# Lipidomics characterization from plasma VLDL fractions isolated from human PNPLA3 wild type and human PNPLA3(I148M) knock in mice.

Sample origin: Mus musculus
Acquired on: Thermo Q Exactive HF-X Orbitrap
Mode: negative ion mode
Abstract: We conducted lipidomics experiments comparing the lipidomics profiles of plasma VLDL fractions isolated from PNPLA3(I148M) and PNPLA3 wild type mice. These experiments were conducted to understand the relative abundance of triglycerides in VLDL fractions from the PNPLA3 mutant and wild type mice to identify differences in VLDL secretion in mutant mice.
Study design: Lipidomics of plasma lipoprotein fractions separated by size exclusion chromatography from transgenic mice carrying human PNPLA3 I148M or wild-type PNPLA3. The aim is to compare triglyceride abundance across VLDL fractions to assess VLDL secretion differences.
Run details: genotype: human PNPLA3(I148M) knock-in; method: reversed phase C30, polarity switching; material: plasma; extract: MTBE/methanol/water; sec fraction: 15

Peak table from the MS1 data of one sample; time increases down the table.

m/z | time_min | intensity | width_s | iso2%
399.960 | 19.73 | 1.1e5 | 50 | -
690.956 | 19.74 | 1.3e5 | 42 | -
367.907 | 19.74 | 8.0e4 | 17 | -
552.943 | 19.74 | 4.6e4 | 5 | -
317.082 | 19.76 | 8.9e4 | 6 | -
538.529 | 19.76 | 8.5e4 | 15 | -
374.907 | 19.76 | 7.2e4 | 4 | -
390.871 | 19.76 | 7.2e4 | 9 | -
329.158 | 19.77 | 1.3e5 | 130 | -
798.607 | 19.77 | 1.2e5 | 93 | -
656.886 | 19.77 | 9.9e4 | 21 | -
442.895 | 19.77 | 9.3e4 | 10 | -
236.106 | 19.77 | 7.4e4 | 18 | -
457.389 | 19.77 | 6.9e4 | 6 | -
428.964 | 19.77 | 6.3e4 | 14 | -
262.989 | 19.79 | 1.1e5 | 13 | -
719.587 | 19.79 | 9.8e4 | 45 | -
397.369 | 19.79 | 7.3e4 | 5 | -
371.168 | 19.79 | 5.4e4 | 4 | -
300.976 | 19.79 | 4.7e4 | 4 | -
375.164 | 19.80 | 8.5e4 | 25 | -
255.110 | 19.80 | 6.8e4 | 7 | -
341.159 | 19.80 | 5.5e4 | 5 | -
345.983 | 19.80 | 4.8e4 | 6 | -
253.089 | 19.81 | 8.8e4 | 8 | -
247.094 | 19.81 | 6.4e4 | 7 | -
224.974 | 19.83 | 1.7e5 | 41 | -
362.942 | 19.83 | 1.0e5 | 48 | -
248.830 | 19.83 | 9.9e4 | 7 | -
203.021 | 19.83 | 7.0e4 | 26 | -
249.117 | 19.86 | 9.9e4 | 25 | -
607.604 | 19.86 | 7.5e4 | 19 | -
472.936 | 19.86 | 7.4e4 | 23 | -
566.560 | 19.87 | 8.2e4 | 9 | -
428.102 | 19.87 | 7.4e4 | 25 | -
225.897 | 19.87 | 7.0e4 | 4 | -
212.988 | 19.87 | 6.5e4 | 6 | -
511.474 | 19.89 | 8.6e4 | 33 | -
219.098 | 19.89 | 6.7e4 | 33 | -
257.126 | 19.89 | 6.3e4 | 11 | -
737.582 | 19.89 | 5.8e4 | 5 | -
920.951 | 19.89 | 5.3e4 | 5 | -
250.161 | 19.90 | 7.1e4 | 12 | -
264.095 | 19.90 | 6.1e4 | 16 | -
207.931 | 19.90 | 5.3e4 | 5 | -
301.076 | 19.90 | 4.9e4 | 4 | -
314.109 | 19.92 | 5.9e4 | 10 | -
743.596 | 19.93 | 1.1e5 | 18 | -
344.091 | 19.93 | 9.7e4 | 22 | -
250.964 | 19.95 | 8.5e4 | 35 | -
244.107 | 19.95 | 7.0e4 | 10 | -
593.589 | 19.96 | 9.7e4 | 43 | -
656.823 | 19.96 | 8.5e4 | 6 | -
374.907 | 19.96 | 8.2e4 | 12 | -
442.894 | 19.96 | 8.1e4 | 9 | -
538.529 | 19.98 | 1.1e5 | 17 | -
514.894 | 19.98 | 9.2e4 | 32 | -
253.089 | 19.98 | 7.6e4 | 13 | -
467.948 | 19.99 | 8.6e4 | 16 | -
249.214 | 19.99 | 8.2e4 | 18 | -
586.839 | 19.99 | 6.8e4 | 6 | -
238.008 | 19.99 | 5.4e4 | 9 | -
260.916 | 20.01 | 8.6e4 | 6 | -
852.965 | 20.01 | 6.4e4 | 6 | -
246.121 | 20.01 | 5.6e4 | 6 | -
250.161 | 20.03 | 8.3e4 | 16 | -
736.586 | 20.03 | 8.1e4 | 37 | -
325.034 | 20.03 | 6.8e4 | 13 | -
758.943 | 20.03 | 6.6e4 | 4 | -
582.909 | 20.05 | 6.6e4 | 16 | -
384.084 | 20.05 | 6.0e4 | 8 | -
371.901 | 20.06 | 1.3e5 | 41 | -
652.828 | 20.06 | 7.2e4 | 9 | -
247.794 | 20.06 | 7.1e4 | 11 | -
372.127 | 20.08 | 9.4e4 | 5 | -
514.921 | 20.09 | 1.1e5 | 13 | -
439.889 | 20.09 | 8.6e4 | 35 | -
342.053 | 20.09 | 7.6e4 | 11 | -
315.142 | 20.09 | 6.4e4 | 9 | -
367.907 | 20.11 | 1.0e5 | 13 | -
235.919 | 20.11 | 6.0e4 | 16 | -
654.826 | 20.12 | 7.6e4 | 9 | -
521.915 | 20.15 | 8.4e4 | 3 | -
257.125 | 20.15 | 7.0e4 | 20 | -
264.934 | 20.17 | 9.3e4 | 71 | -
840.947 | 20.17 | 9.1e4 | 17 | -
695.656 | 20.17 | 7.3e4 | 8 | -
427.156 | 20.17 | 6.8e4 | 13 | -
229.108 | 20.17 | 5.5e4 | 8 | -
595.568 | 20.18 | 1.6e5 | 12 | -
241.095 | 20.18 | 8.0e4 | 46 | -
236.106 | 20.18 | 7.6e4 | 7 | -
268.908 | 20.18 | 5.7e4 | 8 | -
294.180 | 20.21 | 8.3e4 | 19 | -
442.894 | 20.21 | 7.0e4 | 13 | -
348.870 | 20.23 | 1.4e5 | 4 | -
313.046 | 20.23 | 8.6e4 | 7 | -
756.945 | 20.24 | 1.0e5 | 48 | -
262.990 | 20.24 | 7.7e4 | 24 | -
468.451 | 20.24 | 5.0e4 | 6 | -
314.109 | 20.26 | 7.6e4 | 16 | -
300.976 | 20.27 | 1.1e5 | 71 | -
455.411 | 20.27 | 8.3e4 | 33 | -
276.104 | 20.27 | 8.0e4 | 11 | -
213.099 | 20.27 | 6.8e4 | 22 | -
566.561 | 20.29 | 1.1e5 | 44 | -
260.916 | 20.29 | 6.5e4 | 9 | -
484.955 | 20.32 | 1.2e5 | 20 | -
266.910 | 20.32 | 9.8e4 | 28 | -
247.094 | 20.32 | 8.3e4 | 17 | -
264.095 | 20.32 | 7.1e4 | 5 | -
225.897 | 20.33 | 1.0e5 | 35 | -
249.119 | 20.33 | 9.8e4 | 17 | -
342.053 | 20.33 | 9.5e4 | 11 | -
246.121 | 20.33 | 8.1e4 | 15 | -
400.109 | 20.33 | 7.7e4 | 26 | -
285.968 | 20.33 | 7.3e4 | 6 | -
482.467 | 20.33 | 6.3e4 | 10 | -
219.098 | 20.35 | 8.5e4 | 6 | -
207.931 | 20.35 | 6.9e4 | 11 | -
248.730 | 20.36 | 1.4e5 | 28 | -
552.545 | 20.36 | 9.1e4 | 34 | -
304.127 | 20.36 | 8.5e4 | 9 | -
625.577 | 20.36 | 7.6e4 | 7 | -
525.471 | 20.36 | 7.4e4 | 10 | -
668.627 | 20.36 | 5.7e4 | 5 | -
396.892 | 20.37 | 9.0e4 | 29 | -
538.529 | 20.37 | 7.5e4 | 16 | -
260.916 | 20.37 | 5.2e4 | 6 | -
301.525 | 20.39 | 6.4e4 | 4 | -
624.859 | 20.39 | 5.4e4 | 4 | -
224.976 | 20.40 | 1.6e5 | 33 | -
737.581 | 20.40 | 9.5e4 | 13 | -
250.161 | 20.40 | 9.1e4 | 28 | -
596.572 | 20.40 | 8.2e4 | 6 | -
635.636 | 20.40 | 7.1e4 | 12 | -
317.966 | 20.42 | 8.8e4 | 30 | -
397.369 | 20.42 | 7.3e4 | 24 | -
539.505 | 20.43 | 9.9e4 | 16 | -
514.922 | 20.43 | 8.8e4 | 12 | -
344.091 | 20.43 | 7.4e4 | 24 | -
743.596 | 20.45 | 9.5e4 | 18 | -
371.169 | 20.45 | 7.8e4 | 33 | -
621.620 | 20.45 | 6.7e4 | 6 | -
325.034 | 20.45 | 6.2e4 | 8 | -
442.895 | 20.46 | 8.6e4 | 6 | -
243.117 | 20.48 | 8.9e4 | 7 | -
384.084 | 20.48 | 8.0e4 | 8 | -
204.970 | 20.48 | 7.3e4 | 12 | -
466.944 | 20.48 | 6.8e4 | 11 | -
396.892 | 20.48 | 6.2e4 | 8 | -
995.879 | 20.49 | 1.3e5 | 3 | -
238.932 | 20.49 | 1.1e5 | 75 | -
568.893 | 20.49 | 9.6e4 | 23 | -
511.474 | 20.49 | 9.1e4 | 8 | -
552.545 | 20.49 | 8.4e4 | 5 | -
333.938 | 20.49 | 7.3e4 | 12 | -
456.898 | 20.49 | 6.3e4 | 9 | -
457.389 | 20.51 | 8.7e4 | 16 | -
521.915 | 20.51 | 8.3e4 | 18 | -
236.106 | 20.52 | 8.6e4 | 5 | -
624.602 | 20.53 | 6.9e4 | 9 | -
457.167 | 20.53 | 6.4e4 | 12 | -
241.095 | 20.55 | 1.3e5 | 21 | -
411.385 | 20.55 | 1.1e5 | 14 | -
608.846 | 20.55 | 1.1e5 | 11 | -
719.587 | 20.55 | 9.8e4 | 27 | -
421.942 | 20.55 | 7.7e4 | 11 | -
635.636 | 20.55 | 7.2e4 | 10 | -
709.647 | 20.56 | 1.3e5 | 84 | -
249.116 | 20.56 | 9.3e4 | 10 | -
253.089 | 20.56 | 8.0e4 | 8 | -
731.623 | 20.58 | 8.4e4 | 32 | -
508.894 | 20.58 | 7.8e4 | 11 | -
525.471 | 20.58 | 6.8e4 | 5 | -
212.988 | 20.58 | 6.3e4 | 7 | -
386.130 | 20.59 | 8.6e4 | 36 | -
514.894 | 20.59 | 8.2e4 | 7 | -
229.108 | 20.59 | 5.6e4 | 8 | -
355.087 | 20.61 | 1.4e5 | 50 | -
273.121 | 20.61 | 1.0e5 | 22 | -
522.911 | 20.61 | 8.0e4 | 26 | -
262.124 | 20.62 | 7.1e4 | 8 | -
548.883 | 20.62 | 5.3e4 | 9 | -
249.214 | 20.64 | 1.1e5 | 17 | -
249.023 | 20.64 | 1.0e5 | 28 | -
552.545 | 20.64 | 7.9e4 | 9 | -
656.823 | 20.64 | 7.0e4 | 8 | -
248.730 | 20.65 | 1.3e5 | 24 | -
231.048 | 20.65 | 1.0e5 | 62 | -
798.607 | 20.65 | 7.6e4 | 15 | -
304.127 | 20.65 | 6.5e4 | 7 | -
604.851 | 20.67 | 7.6e4 | 9 | -
258.121 | 20.67 | 7.4e4 | 8 | -
358.086 | 20.68 | 9.5e4 | 150 | -
538.926 | 20.68 | 8.7e4 | 12 | -
486.952 | 20.68 | 7.2e4 | 5 | -
300.082 | 20.70 | 1.4e5 | 55 | -
315.082 | 20.70 | 9.6e4 | 32 | -
524.514 | 20.70 | 6.8e4 | 7 | -
